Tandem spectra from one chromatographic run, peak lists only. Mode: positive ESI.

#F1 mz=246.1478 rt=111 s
(160.0787, 999),(237.1441, 565),(246.1483, 562),(100.1111, 356),(184.0251, 328),(202.1036, 310),(142.0679, 305),(151.0742, 305),(166.0188, 300),(148.0036, 270),(183.0453, 227),(179.0440, 213),(195.0454, 197),(191.1527, 178),(167.0648, 146),(121.1024, 145),(170.0553, 143),(151.0033, 134)

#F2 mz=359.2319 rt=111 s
(249.1563, 999),(246.1483, 848),(283.1313, 236),(265.1217, 162),(237.1420, 132),(301.1402, 116),(202.1013, 73),(311.1252, 54),(209.1634, 51),(250.1595, 51),(284.1344, 38),(247.1499, 33),(329.1371, 31),(248.1456, 31),(312.1308, 23),(130.1592, 22)

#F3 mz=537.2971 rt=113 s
(311.1269, 999),(329.1380, 539),(312.1293, 217),(283.1328, 199),(301.1436, 195),(491.2894, 191),(265.1223, 160),(330.1371, 105),(249.1556, 61),(492.2887, 55),(313.1291, 45),(331.1425, 33),(284.1371, 32),(266.1227, 30),(537.2952, 28),(302.1399, 21)

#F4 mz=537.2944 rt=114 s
(311.1268, 999),(329.1378, 514),(491.2894, 173),(301.1427, 143),(265.1228, 143),(312.1278, 139),(330.1388, 87),(283.1310, 78),(492.2914, 66),(249.1553, 51),(302.1505, 26),(537.2986, 25)

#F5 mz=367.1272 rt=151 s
(321.1216, 999),(277.0953, 824),(233.0686, 626),(189.0428, 343),(207.0545, 328),(251.0764, 230),(145.0170, 216),(163.0285, 176),(322.1237, 86),(278.0985, 77),(215.0580, 67),(234.0710, 61),(281.0487, 51),(181.0356, 38),(225.0636, 37),(259.0831, 34),(188.9148, 29),(299.0558, 28)

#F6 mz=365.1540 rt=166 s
(363.1606, 999),(365.1570, 791),(305.1568, 480),(277.0934, 148),(233.0677, 135),(189.0429, 104),(207.0502, 79),(306.1666, 78),(145.0164, 72),(211.0542, 45),(232.9396, 43),(251.0784, 39),(157.0177, 38)

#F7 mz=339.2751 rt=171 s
(339.2748, 999),(114.0898, 294),(227.1726, 138),(209.1639, 109),(131.1164, 82),(96.0797, 54),(79.0528, 40)

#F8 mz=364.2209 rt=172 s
(346.2079, 999),(364.2205, 986),(347.2102, 222),(362.2595, 53)

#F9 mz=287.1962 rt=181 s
(142.1212, 999),(100.1106, 771),(159.1496, 382),(210.1492, 206),(182.1520, 200),(241.1889, 145),(111.0424, 90),(101.1135, 86),(83.0847, 85),(227.1749, 68),(269.1836, 62),(101.0586, 53),(143.1262, 49),(183.1577, 48),(100.0755, 40),(211.1492, 40),(228.1573, 36),(166.1576, 30),(209.1620, 30),(144.0830, 27)

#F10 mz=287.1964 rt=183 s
(100.1110, 999),(142.1212, 655),(159.1479, 300),(182.1534, 220),(83.0838, 217),(210.1493, 158),(241.1872, 104),(111.0434, 86),(143.1225, 59),(83.0494, 56),(114.0893, 53),(101.1127, 48)

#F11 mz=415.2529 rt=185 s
(133.0847, 999),(89.0589, 962),(177.1109, 216),(90.0630, 80),(87.0431, 58),(134.0875, 55),(178.1143, 31),(131.0693, 27)

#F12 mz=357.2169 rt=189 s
(357.2165, 999),(114.0908, 530),(130.0636, 328),(182.1526, 203),(228.1584, 137),(100.1099, 50),(111.0428, 49),(229.1706, 39),(210.1487, 38),(101.0583, 37),(115.0922, 37),(100.0738, 34),(96.0794, 31),(140.0704, 30),(322.2446, 28),(340.2561, 27),(132.1010, 27),(131.0673, 23),(126.0896, 17),(128.0666, 17)

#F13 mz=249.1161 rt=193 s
(189.0426, 999),(145.0164, 810),(233.0692, 788),(163.0265, 552),(207.0535, 516),(161.0642, 383),(227.1022, 353),(183.0771, 345),(100.9896, 329),(205.0890, 328),(139.0508, 322),(249.1151, 262),(119.0007, 127),(174.0721, 122),(126.0420, 122),(152.0578, 102),(143.0002, 100),(181.0373, 98),(196.0853, 96),(225.0650, 95),(234.0718, 93),(117.0371, 77),(187.0298, 65),(148.0571, 59),(146.0199, 56),(190.0478, 46),(231.0536, 45),(208.0574, 41),(160.9902, 37),(164.0295, 36),(215.0588, 35),(205.0365, 34),(197.0117, 33),(124.9906, 32),(171.0328, 32),(179.0003, 31)

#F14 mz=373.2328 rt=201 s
(210.1476, 999),(182.1532, 861),(100.1119, 203),(128.0685, 140),(211.1512, 137),(228.1561, 106),(140.0671, 101),(245.1830, 87),(227.1693, 86),(111.0427, 75),(114.0922, 57),(337.2111, 54),(83.0867, 53),(183.1570, 53),(101.0548, 45),(101.1139, 41),(129.0569, 37),(355.2254, 35)

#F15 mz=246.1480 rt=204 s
(237.1423, 999),(246.1478, 482),(228.1372, 409),(201.1274, 307),(210.1319, 215),(215.1336, 136),(224.1402, 131),(197.1238, 114),(96.0799, 107),(219.1323, 95),(142.0689, 67),(167.0960, 67),(176.1006, 50),(152.0371, 49),(151.0752, 48),(216.1209, 44),(192.1192, 43),(188.0572, 39),(238.1468, 38),(188.1165, 38),(178.0963, 33),(207.1142, 28),(136.0505, 26),(185.1075, 26),(180.1003, 26),(203.1178, 26),(164.0772, 25)

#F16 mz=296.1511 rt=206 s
(233.0692, 999),(145.0146, 852),(189.0427, 520),(207.0524, 456),(234.0766, 456),(250.1154, 407),(163.0279, 388),(251.0747, 362),(185.1156, 354),(190.0479, 305),(111.0422, 294),(120.0438, 287)

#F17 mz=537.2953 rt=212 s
(491.2911, 999),(492.2934, 335),(537.2928, 107),(407.2339, 59),(493.2957, 37),(476.3295, 32),(425.2462, 29),(475.3269, 26),(473.2818, 21)

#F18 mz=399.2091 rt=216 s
(399.2057, 999),(396.1951, 262),(89.0598, 215),(396.7016, 197),(189.0429, 180),(374.1844, 178),(177.1111, 147)

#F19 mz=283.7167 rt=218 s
(114.0903, 999),(209.1640, 166),(96.0798, 123),(113.1064, 75),(227.1747, 67),(115.0934, 62),(226.1905, 37),(228.1590, 36),(79.0533, 25),(210.1669, 22)

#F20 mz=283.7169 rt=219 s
(114.0902, 999),(209.1639, 141),(96.0796, 133),(113.1063, 61),(227.1752, 59),(115.0939, 56),(226.1908, 32),(228.1591, 31),(79.0531, 28),(210.1678, 27)

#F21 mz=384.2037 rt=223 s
(384.2038, 999),(233.0673, 111),(89.0587, 82),(381.6933, 73),(133.0853, 57),(177.1078, 44),(381.1970, 36),(251.0753, 31),(359.6822, 28),(252.0808, 27),(87.0430, 20)

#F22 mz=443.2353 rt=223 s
(443.2359, 999),(440.2264, 201),(440.7291, 170),(349.1830, 80),(418.2134, 66),(437.2285, 60),(405.2096, 57),(361.1853, 54),(299.1439, 54),(441.2351, 51),(133.0868, 49),(393.2070, 42),(407.2188, 33)

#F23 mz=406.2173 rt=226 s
(406.2165, 999),(403.7116, 72),(403.2086, 70),(89.0586, 67),(133.0846, 48),(233.0681, 46),(177.1090, 29),(166.0899, 28),(207.0509, 19),(144.0773, 18),(381.1985, 17),(111.0401, 15),(234.0726, 15),(331.1770, 15),(259.1154, 13),(249.1169, 12),(189.0408, 11)

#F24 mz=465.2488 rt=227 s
(463.3250, 999),(465.2469, 981),(462.2403, 141),(462.7419, 121),(440.2304, 48),(405.2178, 45),(437.2400, 43),(463.2443, 39),(133.0842, 38),(393.2160, 37),(277.0984, 37),(418.2127, 35),(463.7475, 27)

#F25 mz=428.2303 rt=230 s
(428.2309, 999),(89.0596, 98),(425.2234, 94),(425.7218, 61),(133.0846, 32),(164.9910, 30),(362.2410, 28),(293.6885, 24),(359.7250, 24),(218.0988, 24),(426.2226, 23)

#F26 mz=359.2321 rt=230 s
(359.2325, 999),(293.6844, 294),(350.2274, 267),(237.1417, 176),(350.7323, 124),(96.0786, 113),(285.1813, 89),(294.1833, 88),(166.1582, 50),(209.1652, 49),(246.1509, 39),(228.1358, 36),(322.2684, 36),(341.2206, 36),(216.1282, 32),(314.2013, 31),(114.0921, 31),(357.1928, 30),(265.1239, 30),(208.1790, 29),(273.1772, 27),(294.6903, 25),(225.1454, 24),(224.1529, 23),(271.1763, 22),(272.1795, 22),(332.7209, 21),(205.1172, 20)

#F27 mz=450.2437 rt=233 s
(450.2430, 999),(447.2316, 56),(447.7344, 46),(89.0578, 37),(233.0693, 28),(133.0848, 26),(177.1114, 15),(240.1107, 15),(435.3323, 13),(251.0810, 12),(321.1229, 12),(196.0846, 11),(96.0802, 11)

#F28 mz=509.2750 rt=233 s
(509.2745, 999),(506.2659, 78),(506.7650, 52),(481.2468, 42),(133.0845, 41)

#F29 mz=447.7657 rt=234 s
(277.0955, 999),(89.0560, 987)

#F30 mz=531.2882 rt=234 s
(531.2877, 999),(528.2784, 81),(528.7822, 61),(133.0863, 33),(393.2079, 19),(529.2835, 14),(437.2419, 13),(449.2374, 13),(506.2684, 12),(187.0955, 12),(405.2038, 11),(493.2584, 11),(525.2858, 11),(144.0739, 10),(277.0974, 10),(305.1573, 9),(529.7791, 9),(481.2636, 9),(89.0587, 9),(169.0842, 8),(261.1285, 8),(177.1114, 7),(350.1869, 7)

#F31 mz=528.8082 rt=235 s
(133.0872, 999),(89.0590, 812),(527.1119, 792),(481.2693, 619),(101.0594, 526)

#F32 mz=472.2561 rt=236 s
(472.2551, 999),(89.0601, 69),(469.7504, 58),(133.0862, 48),(469.2510, 35),(177.1082, 26),(321.1224, 23),(144.0753, 21),(233.0646, 18)

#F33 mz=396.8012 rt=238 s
(114.0904, 999),(209.1635, 284),(228.1582, 177),(226.1900, 137),(322.2491, 109),(96.0799, 98),(227.1758, 96),(265.0789, 87),(339.2754, 71),(113.1059, 62),(341.2427, 62),(115.0940, 61),(171.0976, 55),(210.1655, 44),(323.2409, 38),(340.2605, 33),(134.9805, 24),(229.1612, 24)

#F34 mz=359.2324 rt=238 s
(359.2317, 999),(350.2272, 580),(350.7294, 299),(332.2187, 286),(323.2126, 191),(341.2251, 177),(341.7271, 160),(332.7196, 124),(237.1418, 95),(196.1011, 95),(352.2247, 88),(323.7160, 84),(351.2282, 77),(264.1397, 62),(209.1632, 54)

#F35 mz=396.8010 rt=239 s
(114.0903, 999),(209.1647, 238),(265.0796, 139),(228.1583, 129),(322.2499, 125),(226.1901, 99),(113.1067, 74),(171.0998, 68),(96.0791, 67),(339.2748, 65),(227.1751, 64),(217.0606, 55),(210.1671, 51),(115.0923, 43),(341.2419, 43),(340.2618, 42),(395.1783, 42),(134.9798, 41),(208.1788, 41),(229.1617, 36),(187.1314, 33),(323.2274, 30),(323.2549, 25),(245.1903, 22)

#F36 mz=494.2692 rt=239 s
(494.2684, 999),(491.2656, 85),(492.2542, 43)

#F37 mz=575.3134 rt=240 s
(575.3129, 999),(572.3077, 45),(572.8066, 44),(393.2073, 26),(572.0242, 22),(89.0594, 20),(493.2669, 18),(133.0875, 17)

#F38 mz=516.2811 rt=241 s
(516.2827, 999),(133.0855, 29),(89.0589, 22),(513.7704, 21),(514.2742, 19)

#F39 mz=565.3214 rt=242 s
(565.3188, 999),(562.3170, 187),(563.3215, 137),(523.2681, 44),(80.9466, 35)

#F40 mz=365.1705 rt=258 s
(235.0691, 999),(171.0976, 397),(365.1684, 221),(104.9700, 151),(265.0779, 63),(185.1142, 61),(236.0754, 53),(172.1006, 50),(153.0863, 36),(140.0651, 29),(188.9216, 23),(168.8595, 22)

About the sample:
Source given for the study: Marine Sediment
Mass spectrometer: impact
Study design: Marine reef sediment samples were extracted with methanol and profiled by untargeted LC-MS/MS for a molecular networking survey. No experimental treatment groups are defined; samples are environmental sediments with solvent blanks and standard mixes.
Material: marine reef sediment
Extract: 50% methanol
Method: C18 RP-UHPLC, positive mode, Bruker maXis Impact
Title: SEED Sediment Samples Dec 2018
